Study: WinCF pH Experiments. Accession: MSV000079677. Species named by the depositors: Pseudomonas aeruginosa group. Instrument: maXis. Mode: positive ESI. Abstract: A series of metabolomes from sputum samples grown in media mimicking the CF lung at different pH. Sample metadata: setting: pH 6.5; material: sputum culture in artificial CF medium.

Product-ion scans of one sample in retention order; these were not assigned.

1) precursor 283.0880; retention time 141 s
125.0991 106
133.1027 123
135.8921 117
136.0613 999
137.0667 175
149.1469 115
151.0294 126
158.0969 96
163.0916 120
223.0541 154

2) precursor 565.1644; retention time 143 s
97.0284 219
112.0548 148
136.0609 999
179.0724 125
227.0660 139
286.1326 187
317.1812 118
332.0712 244
354.2259 139
383.6973 130

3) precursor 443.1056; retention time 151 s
112.0504 238
129.1014 175
136.0605 629
152.0551 999
153.0610 267
173.0904 161
186.1281 176
216.0895 214
217.0883 155
328.2045 137

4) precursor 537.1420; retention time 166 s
127.0900 103
177.0188 139
205.0153 260
223.0264 999
241.0366 881
242.0403 139
259.0473 185
371.0803 482
372.0809 247
389.0875 347

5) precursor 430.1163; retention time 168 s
126.0552 125
173.0934 140
205.0184 435
223.0281 999
236.1031 133
241.0354 967
286.1373 225
294.1198 143
299.1732 127
340.1518 145

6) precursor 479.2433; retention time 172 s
116.0705 492
171.0785 324
173.0901 108
251.1143 310
286.1372 999
288.1547 140
336.6716 111
383.1935 431
383.2298 121
404.2327 168

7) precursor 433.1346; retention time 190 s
156.8942 89
160.0708 93
228.0623 999
229.0619 371
230.0785 87
234.0452 114
250.0477 116
262.0357 112
264.1508 126
395.4283 93

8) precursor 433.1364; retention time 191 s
113.0722 85
130.0618 83
153.0905 74
206.0818 118
228.0617 999
229.0659 144
234.0416 125
268.1100 73
280.0500 73
315.0040 69

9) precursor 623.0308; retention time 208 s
116.0680 265
229.1001 243
387.1434 258
415.2047 284
477.9809 277
540.0021 999
574.3834 265
579.0856 288
614.2905 269
623.0331 693

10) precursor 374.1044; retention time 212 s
129.0966 120
149.0640 130
153.1052 138
157.0235 126
165.0650 132
168.9950 999
171.0952 124
198.0536 172
209.0682 124
263.0337 306

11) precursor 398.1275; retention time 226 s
178.0075 116
189.0204 399
190.0251 136
207.0305 999
208.0362 145
225.0416 814
226.0478 150
243.0528 154
265.0401 110
363.2206 114

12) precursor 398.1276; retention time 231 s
172.0747 84
189.0206 795
190.0228 150
207.0323 999
208.0389 120
222.9994 136
225.0417 746
226.0443 100
248.0564 97
266.0685 105

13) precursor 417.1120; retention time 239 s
140.1089 87
156.8966 87
228.0319 738
229.0394 116
246.0422 999
247.0447 94
248.0559 133
264.0534 795
265.0554 208
267.0501 88

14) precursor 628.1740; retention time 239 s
246.0419 174
247.0894 137
264.0505 160
283.1545 154
333.1019 147
437.0910 140
439.0926 999
523.3599 154
555.9357 209
609.9701 179

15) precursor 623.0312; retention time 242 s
386.0262 295
540.0068 783
541.0016 437
558.0142 304
578.2305 290
605.9565 999
607.9521 907
608.9598 447
609.9557 359
623.0305 999

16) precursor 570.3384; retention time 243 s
104.1064 333
184.0706 999
185.0799 134
230.1214 190
266.1060 143
342.9994 143
351.1801 129
412.2122 158
503.3150 139
553.3699 151

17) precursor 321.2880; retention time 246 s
105.0667 156
107.9716 150
138.0672 137
159.0655 141
168.9908 137
177.0911 139
217.1582 173
225.0445 134
233.1884 999
253.0719 137

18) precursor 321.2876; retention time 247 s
119.0336 141
136.0565 124
162.1236 129
185.0969 156
196.1702 137
221.1519 141
233.0313 129
233.1896 999
234.2315 129
237.1429 156

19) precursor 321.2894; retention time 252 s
117.0732 123
124.8922 137
141.0611 119
179.0006 111
213.0594 132
217.1588 248
218.0968 107
233.1884 999
234.1879 440
259.0803 118

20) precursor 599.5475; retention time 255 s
131.0715 126
140.1476 148
152.0838 126
238.1724 130
300.7791 134
341.1204 122
354.9679 122
423.0835 122
487.4283 165
599.5476 999

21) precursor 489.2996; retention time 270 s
112.1105 129
173.0694 127
245.2246 133
261.1194 155
293.0096 131
348.8073 145
352.3207 133
413.2649 245
470.2861 271
489.3037 999

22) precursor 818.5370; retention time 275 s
353.2269 161
375.2091 57
431.2996 60
449.3035 62
466.3155 105
467.3202 90
488.2984 999
488.3639 72
489.3000 199
490.3054 86

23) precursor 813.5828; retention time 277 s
413.2878 134
430.2917 498
430.3365 108
431.2883 140
432.3084 134
448.3027 352
449.3077 114
466.3146 999
467.3179 421
488.2983 242

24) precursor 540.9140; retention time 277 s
153.0000 172
210.0649 243
352.9469 999
353.9508 426
354.9434 910
379.0306 623
380.0360 227
381.0270 547
538.9108 219
540.9139 316

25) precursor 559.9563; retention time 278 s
124.0804 136
168.9941 999
169.9996 140
354.9635 350
355.9750 168
356.9608 299
376.9441 174
504.2539 252
504.2670 180
544.2137 131

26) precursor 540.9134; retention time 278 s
152.9986 308
210.0668 258
352.9478 999
353.9538 229
354.9447 848
355.9506 201
379.0320 562
381.0293 621
538.9108 261
540.9148 457

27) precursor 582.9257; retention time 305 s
124.0760 133
168.9946 999
176.0396 116
351.2057 128
354.9625 719
355.9535 261
356.9592 338
357.9582 154
538.9222 221
540.9102 189

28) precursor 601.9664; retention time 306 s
110.0740 117
168.9948 979
237.1029 120
354.9626 822
355.9640 212
356.9619 999
357.9568 186
490.1654 122
540.9073 255
542.9112 149

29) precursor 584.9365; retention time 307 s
133.1116 147
168.9953 999
169.9991 214
170.0265 134
268.9018 130
354.9589 651
355.9637 250
356.9604 477
357.9642 132
540.9160 163

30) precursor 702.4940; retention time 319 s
109.9824 27
124.9968 25
184.0720 129
185.0773 34
267.1772 26
288.2885 999
289.1729 27
289.2931 308
290.3007 25
437.1922 26

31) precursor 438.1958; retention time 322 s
149.0590 164
178.0548 136
220.1180 136
240.1425 140
280.1184 144
303.1160 175
304.1395 164
339.2207 144
436.1227 154
438.1962 999

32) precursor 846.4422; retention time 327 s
119.0848 518
120.0883 74
135.0784 138
281.1384 169
282.1472 83
296.1200 95
397.2015 96
415.2107 999
416.2122 249
437.1938 385

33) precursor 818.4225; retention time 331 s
119.0852 586
135.0777 248
136.0796 216
184.0750 646
281.1355 479
387.1956 999
388.1897 255
415.2107 965
416.2155 343
437.1920 702

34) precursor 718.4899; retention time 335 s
119.0858 51
122.0832 40
302.2664 41
304.2834 999
305.2874 120
306.2874 43
415.2039 45
416.2138 52
437.1919 112
438.2070 68

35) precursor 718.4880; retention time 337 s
121.1004 37
277.2084 30
304.2838 999
305.2856 179
306.2855 64
415.2408 46
437.1937 135
438.1951 38
444.2431 33
577.5166 36

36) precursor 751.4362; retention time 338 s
283.2614 82
289.3121 87
334.3033 129
335.2176 319
337.0993 94
337.1337 90
337.2312 161
437.1931 999
437.2604 140
438.1939 180

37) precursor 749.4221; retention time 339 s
184.0763 122
335.2183 634
335.2783 122
336.2251 112
337.1033 135
337.2319 276
338.2368 140
415.2135 135
437.1923 999
438.1932 473

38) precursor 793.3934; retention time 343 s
184.0703 103
367.1481 100
379.2325 113
380.3599 101
417.2129 141
437.1925 999
438.1982 552
453.1700 109
453.2123 125
628.8156 119

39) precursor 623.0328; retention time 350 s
127.0721 338
147.1168 408
165.0882 354
300.1126 344
353.1644 634
437.1926 650
438.1935 451
478.0461 354
540.0156 478
623.0338 999

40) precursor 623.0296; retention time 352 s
133.0817 170
157.0036 187
167.0785 189
319.2448 170
350.9113 176
363.2898 198
437.1967 242
438.1908 222
453.0809 178
623.0331 999

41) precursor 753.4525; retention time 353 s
184.0732 108
198.8519 59
301.7747 60
337.2345 62
338.2985 80
339.2477 134
386.1232 65
437.1926 999
438.1967 175
439.2017 78

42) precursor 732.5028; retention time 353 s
184.0719 949
185.0759 252
316.3177 339
317.3255 231
318.3001 999
319.3015 391
416.2219 177
437.1962 206
438.1996 210
453.1610 162

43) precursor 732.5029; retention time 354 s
184.0716 501
185.0724 108
300.2890 89
316.3228 189
317.3220 73
318.2995 999
319.3006 216
371.1757 82
453.0616 70
453.1573 91

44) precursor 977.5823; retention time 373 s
313.2735 191
419.2500 119
454.2923 999
454.3609 90
455.2938 255
456.3014 70
496.3367 89
524.2946 149
526.3137 66
653.1177 73

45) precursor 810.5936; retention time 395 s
133.0862 152
177.1091 129
184.0721 999
185.0760 92
221.1341 68
291.1378 49
291.2309 51
293.2480 50
808.5864 98
810.5876 81

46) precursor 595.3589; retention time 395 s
149.0222 179
205.0885 146
242.2811 164
279.1604 274
301.1399 574
302.1442 142
317.1162 103
317.2071 999
318.2093 412
319.2394 102

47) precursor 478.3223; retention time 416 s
177.0515 52
213.0777 43
215.1803 34
237.0666 38
265.2702 35
318.2199 42
329.2138 38
434.2630 45
449.3156 57
478.3220 999

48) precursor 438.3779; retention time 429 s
133.0857 999
151.0942 168
155.0126 98
163.1106 96
177.1162 185
180.0714 102
206.1184 99
239.1472 217
245.0876 98
307.2722 101

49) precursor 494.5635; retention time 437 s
112.0894 100
140.0642 183
142.9490 90
147.1674 96
194.1151 94
284.2660 123
307.1143 120
363.1714 153
363.2011 115
494.5650 999

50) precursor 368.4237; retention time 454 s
95.0831 129
169.0575 129
184.0698 193
254.2882 148
256.2917 204
257.2975 210
264.2684 127
311.3000 129
324.3223 136
368.4236 999

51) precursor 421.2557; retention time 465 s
109.1021 327
153.0537 654
154.0578 195
171.1352 999
172.1371 148
179.1068 148
309.1322 339
340.2246 169
377.2862 144
419.3310 150

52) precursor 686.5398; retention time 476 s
117.0941 194
131.0692 155
133.0867 542
164.0044 147
171.0616 185
177.1105 432
184.0718 999
211.2443 196
265.1606 196
607.4257 181

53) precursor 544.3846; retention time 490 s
133.0623 29
161.0596 57
179.0695 157
189.0540 76
197.0791 64
207.0649 161
225.0750 999
226.0785 136
243.0847 39
264.1217 62

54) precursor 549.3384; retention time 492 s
276.1590 273
304.1499 419
377.1911 586
378.2259 383
437.2114 422
489.3183 512
490.3527 247
546.3757 272
547.3784 245
549.3378 999

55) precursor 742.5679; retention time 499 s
184.0731 999
313.2794 89
599.5081 149
601.5165 101
603.5374 626
604.5406 263
605.5518 402
682.4800 105
683.4969 162
742.5689 125

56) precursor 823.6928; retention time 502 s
184.0720 196
185.0761 30
381.2902 21
423.3423 999
424.3468 268
425.3560 52
536.5739 28
820.5765 21

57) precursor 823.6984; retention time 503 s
162.9508 104
184.0724 999
186.0829 152
264.2647 117
361.2828 103
422.2901 110
423.3454 748
424.3518 365
427.3172 120
536.5794 99

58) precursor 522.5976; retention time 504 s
95.0853 73
144.1090 81
225.1309 87
254.2812 82
272.2980 82
410.2619 72
439.4677 72
480.5095 112
520.5731 101
522.5964 999

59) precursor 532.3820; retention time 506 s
149.0604 195
184.0720 171
193.0491 245
195.0633 227
211.0606 362
213.0747 999
269.1371 249
285.1318 217
529.4012 191
532.3857 152

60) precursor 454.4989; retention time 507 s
184.0733 213
189.1703 154
226.2551 304
230.2479 222
258.2779 234
286.3099 224
298.3084 154
401.2198 272
452.3510 220
454.4965 999
